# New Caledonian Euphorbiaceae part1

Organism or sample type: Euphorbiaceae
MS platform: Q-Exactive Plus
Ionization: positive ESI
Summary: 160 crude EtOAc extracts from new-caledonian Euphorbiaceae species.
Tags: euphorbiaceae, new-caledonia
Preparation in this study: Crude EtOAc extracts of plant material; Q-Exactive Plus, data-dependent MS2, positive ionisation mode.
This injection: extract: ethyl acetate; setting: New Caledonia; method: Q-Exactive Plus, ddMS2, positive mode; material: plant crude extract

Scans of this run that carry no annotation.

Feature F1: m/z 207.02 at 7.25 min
115.964;999  133.975;290  180.150;93  192.113;99

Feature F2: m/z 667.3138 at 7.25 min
459.218;49  460.225;77  461.234;100  473.235;58  533.256;61  593.278;55
607.293;999  608.296;330  635.288;42  667.314;357

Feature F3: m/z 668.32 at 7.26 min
459.215;45  460.223;107  461.231;140  462.236;65  473.234;62  474.237;46
487.249;42  533.254;73  534.257;48  575.264;48  593.273;52  594.277;46
607.291;999  608.294;781  609.296;111  668.315;275

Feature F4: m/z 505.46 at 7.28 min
142.098;512  143.101;44  208.144;192  209.148;41  226.155;999  227.158;220

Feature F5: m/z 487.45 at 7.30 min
84.081;77  180.150;78  192.113;999  193.117;149  206.129;232  207.137;848
208.144;534  209.148;86  458.447;60  487.448;109

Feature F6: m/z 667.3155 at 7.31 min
126.102;46  204.113;63  459.217;48  460.225;66  461.235;86  473.233;51
517.219;52  533.257;62  593.276;58  607.292;999  608.295;306  667.313;359

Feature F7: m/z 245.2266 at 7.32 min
69.071;191  81.070;270  95.086;401  107.086;262  109.102;381  119.086;243
121.102;293  123.117;279  133.101;304  135.117;319  147.117;315  149.133;356
161.133;388  163.148;401  175.148;472  189.164;479  203.180;199  245.227;999

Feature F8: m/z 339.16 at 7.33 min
132.996;165  144.996;156  156.996;144  159.011;233  169.032;220  171.011;201
172.990;323  173.027;163  176.986;617  185.027;150  187.006;407  189.006;191
191.001;999  201.022;201  203.001;142  205.017;273  213.022;144  227.038;219

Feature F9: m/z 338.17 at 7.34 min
131.000;182  143.000;162  157.016;241  167.037;199  169.016;249  170.995;333
171.032;189  172.990;163  174.990;602  176.985;269  183.031;160  185.011;430
187.006;195  189.006;999  191.001;507  199.026;205  203.021;244  225.042;189

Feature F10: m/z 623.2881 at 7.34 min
204.113;142  433.201;72  448.225;80  458.210;64  460.225;59  476.219;122
477.226;134  518.230;151  533.255;276  534.260;130  535.276;161  545.259;107
563.266;999  564.269;285  591.262;57  605.276;661  606.280;205  623.287;859

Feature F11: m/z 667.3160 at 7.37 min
126.103;69  182.092;108  204.113;43  222.123;58  240.134;124  460.224;53
461.233;111  473.233;50  487.252;43  533.254;250  534.259;77  547.271;135
549.288;43  575.265;42  593.275;140  607.292;999  608.295;290  667.313;228

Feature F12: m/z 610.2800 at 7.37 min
476.213;226  477.221;192  485.233;460  486.232;265  503.244;229  515.244;493
516.248;343  521.262;198  531.239;999  532.242;725  549.250;411  550.255;592
551.261;286  559.234;499  560.237;434  591.260;235  592.263;190  610.274;199

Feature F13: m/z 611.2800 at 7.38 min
460.219;111  476.211;108  477.219;188  478.225;144  486.238;456  504.249;213
516.248;460  517.252;161  522.264;161  532.243;999  533.246;359  550.254;236
551.260;373  552.264;119  560.238;523  561.241;206  578.249;120  592.264;236

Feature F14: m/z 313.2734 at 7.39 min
55.055;78  57.034;272  57.071;999  67.055;124  69.070;142  71.086;709
81.070;197  83.086;202  85.102;431  89.060;64  95.086;326  97.101;94
103.076;53  109.101;155  123.117;57  313.273;119

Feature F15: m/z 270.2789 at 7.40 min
55.055;12  57.071;107  69.070;24  71.086;82  74.061;36  81.070;21
83.086;18  85.102;16  88.076;140  95.086;17  97.101;13  100.076;12
102.092;95  109.101;17  116.107;38  135.117;11  158.154;61  270.279;999

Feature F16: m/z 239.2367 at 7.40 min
55.055;139  57.071;999  58.074;44  67.055;311  69.070;201  71.086;631
81.070;369  83.086;240  85.102;259  95.086;592  97.102;102  109.101;208
123.117;45

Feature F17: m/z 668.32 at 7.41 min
126.103;51  460.224;86  461.232;150  462.237;62  473.233;47  487.250;42
533.255;63  534.259;43  547.271;42  607.291;999  608.294;747  609.297;124
668.316;132

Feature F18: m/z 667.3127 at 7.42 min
460.224;50  461.233;106  533.257;47  575.264;40  607.292;999  608.295;280
667.313;152

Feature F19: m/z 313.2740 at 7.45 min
55.055;76  57.034;292  57.071;999  67.055;114  69.070;152  71.086;702
81.070;207  83.086;218  85.102;408  89.060;44  90.055;49  95.086;371
97.102;96  103.076;42  109.101;155  123.117;46  218.868;41  313.273;109

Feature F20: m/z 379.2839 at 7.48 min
55.055;159  57.070;111  67.055;748  69.070;258  79.055;147  81.070;999
83.086;199  91.054;97  93.070;222  95.086;866  97.101;108  105.070;92
107.086;173  109.101;415  119.086;96  121.101;156  123.117;197  133.101;111

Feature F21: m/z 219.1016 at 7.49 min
129.070;131  131.086;271  134.956;41  141.070;155  157.065;193  158.072;66
159.080;295  169.064;140  170.072;66  174.067;446  175.075;123  186.067;131
189.091;999  190.094;95  191.106;63  201.091;414  202.094;42  219.101;405

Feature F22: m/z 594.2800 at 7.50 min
447.216;53  460.225;148  461.231;181  462.236;77  492.255;42  505.219;92
506.222;43  533.255;999  534.258;655  535.261;96  594.279;570

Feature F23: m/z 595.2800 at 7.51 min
448.219;44  460.221;52  461.229;155  462.235;146  463.240;40  493.257;45
506.223;85  533.256;86  534.258;999  535.261;412  595.282;384

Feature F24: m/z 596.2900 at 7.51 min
461.227;79  462.233;141  463.239;114  507.227;83  533.256;50  534.259;143
535.262;999  536.264;243  596.285;262

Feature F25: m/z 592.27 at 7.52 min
459.217;44  460.226;114  461.233;106  505.221;75  533.255;999

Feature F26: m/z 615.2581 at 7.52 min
510.203;115  539.242;999  540.246;235

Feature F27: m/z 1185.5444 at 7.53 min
533.256;361  534.258;76  593.277;999  594.280;205

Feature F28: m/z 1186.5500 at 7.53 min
533.256;401  534.259;193  593.277;999  594.280;570  595.283;66

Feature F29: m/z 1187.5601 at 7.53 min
533.256;320  534.259;371  535.262;87  593.277;755  594.280;999  595.283;301

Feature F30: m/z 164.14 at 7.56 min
72.938;212  90.948;86  95.050;35  113.964;764  131.974;229  164.144;999

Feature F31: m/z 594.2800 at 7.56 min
447.216;44  460.225;130  461.232;162  462.236;60  492.254;46  505.221;80
533.255;999  534.258;582  535.262;77  564.235;44  594.279;496

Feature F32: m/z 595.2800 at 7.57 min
448.220;51  460.222;64  461.229;158  462.235;142  463.242;41  506.223;79
533.257;70  534.258;999  535.261;404  595.282;384

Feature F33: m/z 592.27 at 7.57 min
459.216;50  460.225;105  461.232;97  505.220;69  533.254;999

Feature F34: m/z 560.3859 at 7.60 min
126.103;57  254.165;291  267.137;56  282.160;999  283.163;132

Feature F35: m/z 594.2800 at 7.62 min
447.215;47  460.224;139  461.231;170  462.236;66  492.255;42  505.219;84
506.223;49  533.254;999  534.257;651  535.261;82  594.279;549

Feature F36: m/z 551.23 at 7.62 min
58.066;47  126.103;999  420.230;319  421.234;74  452.220;174  464.220;96
491.207;185  492.213;134

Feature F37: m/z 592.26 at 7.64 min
460.225;76  461.233;83  531.239;54  533.255;999  592.264;76

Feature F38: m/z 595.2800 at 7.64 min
461.229;112  462.236;126  506.221;43  533.255;84  534.258;999  535.261;412
536.265;44  595.282;161

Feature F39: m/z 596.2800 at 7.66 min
461.228;57  462.233;101  463.239;98  507.226;42  533.254;57  534.258;150
535.261;999  536.264;253  596.285;107

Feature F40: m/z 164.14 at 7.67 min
72.938;223  90.948;87  113.964;850  131.974;232  164.143;999

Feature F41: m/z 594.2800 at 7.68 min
460.225;104  461.231;131  462.236;50  533.255;999  534.258;609  535.261;78
594.279;228

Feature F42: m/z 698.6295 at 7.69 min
57.071;163  60.045;999  67.055;249  69.070;228  71.086;131  81.070;330
83.086;220  93.070;148  95.086;434  97.101;169  109.101;208  119.086;140
121.101;142  133.101;139  180.113;129  262.253;599  280.263;355  298.274;131

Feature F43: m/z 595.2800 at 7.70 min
126.102;43  461.228;118  462.235;122  506.221;49  533.255;87  534.257;999
535.261;431  536.263;46  595.281;208

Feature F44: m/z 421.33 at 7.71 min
94.066;56  149.059;62  164.082;999  165.086;130  182.093;240

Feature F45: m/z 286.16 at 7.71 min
202.098;84  216.113;78  220.108;121  230.165;999  231.169;117  258.160;259

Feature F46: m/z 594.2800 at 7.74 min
460.225;115  461.232;145  462.236;54  505.219;56  533.255;999  534.258;610
535.261;82  594.279;306

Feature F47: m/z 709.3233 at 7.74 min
206.129;44  459.217;49  460.225;83  461.233;139  473.235;47  533.256;117
575.266;45  593.276;65  649.302;999  650.306;312  709.323;152

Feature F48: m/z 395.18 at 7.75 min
98.097;999  116.972;279  116.985;126  131.000;123  145.016;171  158.995;383
170.995;194  173.011;543  174.990;499  177.006;246  181.052;139  182.154;157
185.011;212  187.026;138  189.006;562  199.027;144  203.021;145  311.117;559

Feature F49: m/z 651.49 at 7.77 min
109.076;49  166.097;77  182.093;43  204.113;999  205.117;155  222.124;53
467.388;179  468.392;123  632.479;47  633.480;49

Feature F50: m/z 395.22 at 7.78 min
98.097;999  116.972;198  116.985;93  145.016;106  158.995;268  170.995;126
173.011;380  174.990;366  177.006;208  181.052;100  182.154;175  185.011;140
187.026;89  189.006;416  199.027;106  203.021;115  311.118;573  312.120;101

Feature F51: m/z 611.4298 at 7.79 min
67.055;45  69.071;55  81.071;64  95.086;49  126.103;69  184.109;56
194.128;41  235.131;537  275.164;53  315.194;87  333.205;999  334.209;125
611.432;114

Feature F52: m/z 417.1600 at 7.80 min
57.071;19  69.071;17  81.071;20  84.082;14  95.086;17  98.098;233
107.087;18  109.066;30  119.087;14  121.102;21  123.118;14  126.104;17
133.102;17  159.118;16  182.155;97  236.011;41  336.172;26  417.160;999

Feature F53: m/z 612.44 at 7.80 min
67.055;54  69.071;90  81.071;93  83.087;47  93.071;57  95.086;80
119.086;47  126.103;60  184.109;45  235.132;534  236.135;120  275.165;56
315.195;90  316.198;44  333.205;999  334.209;319  335.218;66  612.434;135

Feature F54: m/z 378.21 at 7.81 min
237.058;65  255.069;57  257.085;81  331.137;50  333.153;286  335.169;999
336.171;163  337.184;565  338.188;97  353.180;140  355.195;437  356.198;77

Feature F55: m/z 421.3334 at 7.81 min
55.055;533  67.055;790  79.055;364  81.071;999  83.087;379  93.071;402
95.087;944  97.102;686  107.087;653  109.102;715  121.102;504  123.118;353
125.097;357  133.102;297  135.118;447  149.134;302  164.083;342  261.223;423

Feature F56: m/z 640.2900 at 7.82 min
421.238;494  422.244;448  451.213;288  465.229;701  466.233;566  503.244;749
504.248;556  507.276;575  508.281;610  535.271;844  536.274;679  537.250;454
538.253;310  552.273;999  553.277;731  561.250;352  562.254;329  579.260;310

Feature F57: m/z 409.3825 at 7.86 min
69.070;407  81.070;577  83.086;301  93.070;210  95.086;999  107.086;412
109.101;798  119.086;218  121.101;548  123.117;476  133.101;258  135.117;342
137.132;467  147.117;264  149.132;354  161.132;280  163.148;362  175.148;325

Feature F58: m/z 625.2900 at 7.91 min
422.242;42  460.218;62  486.237;98  487.239;51  504.247;56  514.230;42
518.268;56  536.274;73  537.277;40  545.254;97  546.257;999  547.260;563
548.264;56  565.274;42  574.252;289  575.255;160  606.277;47

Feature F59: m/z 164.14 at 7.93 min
72.938;250  90.948;98  113.964;942  131.974;258  164.143;999

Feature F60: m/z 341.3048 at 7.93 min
55.055;86  57.034;312  57.071;999  67.055;176  69.070;178  71.086;799
81.070;249  83.086;202  85.102;468  89.060;51  93.070;41  95.086;367
97.101;146  103.076;51  109.101;183  111.117;48  123.117;99  341.307;84

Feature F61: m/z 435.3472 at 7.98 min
55.055;187  67.055;573  69.070;509  79.055;253  81.070;999  93.070;519
95.086;698  97.101;182  107.086;331  109.101;465  121.101;576  123.117;271
133.101;193  135.117;306  139.112;210  145.101;170  149.132;221  261.221;301

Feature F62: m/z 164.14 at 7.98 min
72.938;230  90.948;82  113.964;845  131.974;234  164.143;999

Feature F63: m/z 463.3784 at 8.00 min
57.071;395  69.070;440  71.086;291  81.070;222  83.086;367  85.102;173
95.086;192  97.101;245  137.060;352  139.075;387  151.075;205  165.054;174
167.070;217  168.113;183  177.091;999  179.070;368  403.358;188  445.367;418

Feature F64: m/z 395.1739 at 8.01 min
57.071;41  81.070;40  98.097;999  182.154;168  311.117;530  312.119;58

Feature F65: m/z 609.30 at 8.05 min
460.221;57  461.229;140  462.236;175  463.240;46  474.237;40  547.272;74
548.273;999  549.276;364  609.297;227

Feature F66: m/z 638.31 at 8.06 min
283.263;79  311.294;78  459.213;77  460.218;56  473.233;220  474.237;123
485.234;122  486.245;87  503.244;91  504.252;59  515.243;73  531.243;61
549.288;76  559.271;999  560.274;726  561.277;104  587.265;196  588.268;151

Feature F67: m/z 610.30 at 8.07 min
461.227;80  462.233;135  463.239;130  547.271;48  548.275;145  549.277;999
550.279;245  577.271;43  610.300;160

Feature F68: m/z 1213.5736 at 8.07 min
547.270;560  548.274;112  607.291;999  608.294;212

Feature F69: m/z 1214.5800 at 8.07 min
461.232;48  547.270;607  548.273;313  607.291;999  608.294;577  609.297;75

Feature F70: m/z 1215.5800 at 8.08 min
461.231;59  462.236;43  547.270;524  548.274;607  549.277;155  607.291;758
608.295;999  609.297;314

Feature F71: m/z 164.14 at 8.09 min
72.938;145  90.948;42  113.964;518  131.974;116  164.143;999

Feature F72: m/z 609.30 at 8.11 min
460.220;50  461.228;147  462.235;175  463.240;44  474.238;41  506.222;42
547.272;72  548.273;999  549.276;431  550.279;42  576.266;47  609.298;247

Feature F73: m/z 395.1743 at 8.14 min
57.070;48  69.070;46  81.070;46  95.086;50  98.097;999  99.100;42
182.154;163  311.116;509  312.119;60

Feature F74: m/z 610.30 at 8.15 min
126.102;78  196.144;118  461.227;62  462.233;110  463.238;116  547.270;46
548.273;133  549.275;999  550.278;244  610.300;74
